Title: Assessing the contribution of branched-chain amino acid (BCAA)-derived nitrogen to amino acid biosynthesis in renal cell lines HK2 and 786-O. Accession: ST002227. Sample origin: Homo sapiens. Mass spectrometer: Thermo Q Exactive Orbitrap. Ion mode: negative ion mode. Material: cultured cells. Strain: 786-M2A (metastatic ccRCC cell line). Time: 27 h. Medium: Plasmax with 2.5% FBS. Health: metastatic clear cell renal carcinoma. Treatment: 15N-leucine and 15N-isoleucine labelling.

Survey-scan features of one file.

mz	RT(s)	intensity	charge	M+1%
94.993	746	6.2e4	-	-
482.100	746	5.8e4	-	-
282.019	747	4.5e5	2	22
180.899	747	1.6e5	-	-
98.967	747	1.3e5	-	-
96.981	747	1.2e5	-	-
663.023	747	1.0e5	-	-
196.928	747	8.8e4	-	-
526.822	747	8.6e4	-	-
132.946	747	5.6e4	-	-
402.994	748	4.7e5	-	-
587.028	748	2.4e5	1	27
176.928	748	1.5e5	-	-
86.024	748	7.2e4	-	-
156.948	748	5.7e4	-	-
194.966	748	5.1e4	-	-
175.035	749	4.9e5	-	-
132.030	749	3.5e5	-	-
292.916	749	2.1e5	-	-
685.005	749	1.6e5	1	46
289.032	749	1.4e5	-	-
273.012	749	1.2e5	-	-
196.940	749	7.9e4	-	-
201.975	749	7.7e4	-	-
730.755	749	5.7e4	-	-
152.986	751	2.4e5	-	-
176.032	751	1.5e5	-	-
265.147	751	1.3e5	-	-
133.027	751	1.1e5	-	-
363.124	751	8.5e4	-	-
170.996	752	5.7e5	-	-
219.163	752	9.0e4	-	-
194.081	753	9.9e4	-	-
289.114	753	8.3e4	-	-
428.846	753	7.4e4	-	-
548.805	753	6.2e4	-	-
193.952	753	5.1e4	-	-
98.956	754	6.7e5	-	-
652.799	754	1.3e5	-	-
194.974	754	1.1e5	-	-
180.066	754	7.4e4	-	-
168.981	756	6.3e5	-	-
156.004	756	1.3e5	-	-
112.015	756	1.3e5	-	-
176.928	756	1.1e5	-	-
200.942	756	5.5e4	-	-
638.798	756	5.4e4	-	-
153.091	756	5.3e4	-	-
138.019	757	6.8e5	-	-
149.008	757	1.2e5	-	-
118.998	757	1.0e5	-	-
222.764	757	6.9e4	-	-
536.067	758	2.7e5	-	-
382.549	758	7.5e4	-	-
271.999	758	7.0e4	-	-
362.050	758	5.3e4	-	-
337.116	758	5.2e4	-	-
96.979	759	2.1e5	-	-
125.900	759	1.5e5	-	-
114.936	759	6.7e4	-	-
96.966	761	3.3e5	-	-
171.102	761	9.9e4	-	-
403.554	761	7.6e4	-	-
96.957	762	1.5e5	-	-
97.959	762	1.3e5	-	-
426.077	762	7.0e4	-	-
537.068	762	6.8e4	-	-
311.168	762	5.1e4	-	-
103.999	763	6.1e5	-	-
425.080	763	2.3e5	-	-
176.889	763	1.4e5	-	-
238.910	763	1.4e5	-	-
309.100	763	5.9e4	-	-
574.795	763	5.5e4	-	-
140.986	763	5.3e4	-	-
227.071	763	5.1e4	-	-
196.903	764	1.3e5	-	-
319.042	764	8.7e4	-	-
114.936	764	7.7e4	-	-
409.144	764	5.9e4	-	-
196.923	764	5.2e4	-	-
196.932	766	1.7e5	-	-
294.871	766	1.6e5	-	-
110.975	766	8.1e4	-	-
454.975	766	6.7e4	-	-
456.923	766	5.3e4	-	-
356.998	767	3.9e5	-	-
251.164	767	1.8e5	1	12
76.970	767	1.8e5	-	-
96.950	767	9.5e4	-	-
183.082	767	5.7e4	-	-
194.900	768	8.5e5	-	-
356.989	768	1.9e5	-	-
276.085	768	1.8e5	-	-
125.900	768	1.7e5	-	-
358.947	768	9.3e4	-	-
129.092	769	4.8e5	-	-
275.088	769	3.6e5	-	-
434.863	769	2.6e5	-	-
179.884	769	2.4e5	-	-
200.985	769	1.2e5	-	-
176.943	769	9.5e4	-	-
113.060	769	7.2e4	-	-
88.004	769	6.1e4	-	-
296.819	771	6.0e4	-	-
180.981	771	5.7e4	-	-
75.008	771	5.4e4	-	-
122.024	771	5.2e4	-	-
138.970	772	7.4e5	-	-
354.837	772	3.5e5	-	-
213.185	772	7.9e4	-	-
114.936	772	7.1e4	-	-
158.009	772	6.9e4	-	-
742.067	773	9.3e4	1	42
303.082	773	8.0e4	-	-
180.882	773	6.4e4	-	-
244.170	773	6.2e4	-	-
96.984	773	5.9e4	-	-
198.892	774	4.3e5	-	-
478.826	774	6.0e4	-	-
668.764	774	5.8e4	-	-
93.019	774	5.7e4	-	-
472.809	774	5.6e4	-	-
138.970	776	7.8e5	-	-
336.886	776	2.2e5	-	-
456.845	776	1.3e5	-	-
355.837	776	7.9e4	-	-
414.804	776	6.8e4	-	-
298.045	776	5.4e4	-	-
166.974	776	5.3e4	-	-
358.868	777	1.0e5	-	-
254.875	777	7.8e4	-	-
207.014	777	7.2e4	-	-
212.834	777	6.5e4	-	-
158.943	778	2.0e5	-	-
554.823	778	1.5e5	-	-
289.067	778	1.5e5	-	-
102.064	778	1.0e5	-	-
110.024	778	8.8e4	-	-
674.779	778	6.7e4	-	-
338.065	778	6.3e4	-	-
402.994	779	5.1e5	-	-
115.040	779	2.8e5	-	-
179.019	779	8.8e4	-	-
88.988	781	4.9e5	-	-
116.928	781	4.8e5	-	-
186.964	781	1.7e5	-	-
403.990	781	7.3e4	-	-
129.019	782	8.2e5	-	-
282.962	782	3.3e5	-	-
125.900	782	1.9e5	-	-
96.966	782	1.8e5	-	-
480.981	782	1.1e5	-	-
576.803	782	8.8e4	-	-
236.023	782	8.3e4	-	-
219.163	782	8.0e4	-	-
155.071	782	6.9e4	-	-
199.133	782	5.9e4	-	-
96.972	783	2.1e5	-	-
570.787	783	5.8e4	-	-
131.071	783	5.5e4	-	-
371.537	784	6.6e5	2	32
123.902	784	5.7e5	-	-
744.083	784	4.0e5	1	42
274.056	784	2.3e5	-	-
94.030	784	8.5e4	-	-
118.998	784	6.0e4	-	-
275.088	786	8.2e4	-	-
275.053	786	6.3e4	-	-
135.029	786	5.5e4	-	-
154.965	787	6.5e5	-	-
165.040	787	5.2e5	-	-
588.073	787	2.1e5	1	27
334.838	787	8.2e4	-	-
219.163	787	7.9e4	-	-
196.940	787	5.1e4	-	-
282.952	788	6.1e5	-	-
116.928	788	5.8e5	-	-
174.937	788	5.0e5	-	-
194.927	788	4.3e5	-	-
209.030	788	2.6e5	-	-
196.885	788	2.4e5	-	-
284.910	788	2.4e5	1	20
111.020	788	1.1e5	-	-
216.918	788	1.1e5	-	-
342.928	788	5.5e4	-	-
85.029	790	5.5e5	-	-
254.903	790	3.0e5	-	-
118.942	790	1.8e5	-	-
350.890	790	7.0e4	-	-
332.880	790	5.5e4	-	-
111.008	791	5.9e5	-	-
125.900	791	1.9e5	-	-
76.970	791	1.9e5	-	-
612.142	791	1.8e5	1	38
252.914	791	1.5e5	-	-
272.914	791	1.3e5	-	-
149.097	791	1.2e5	-	-
176.926	791	9.0e4	-	-
185.081	791	7.9e4	-	-
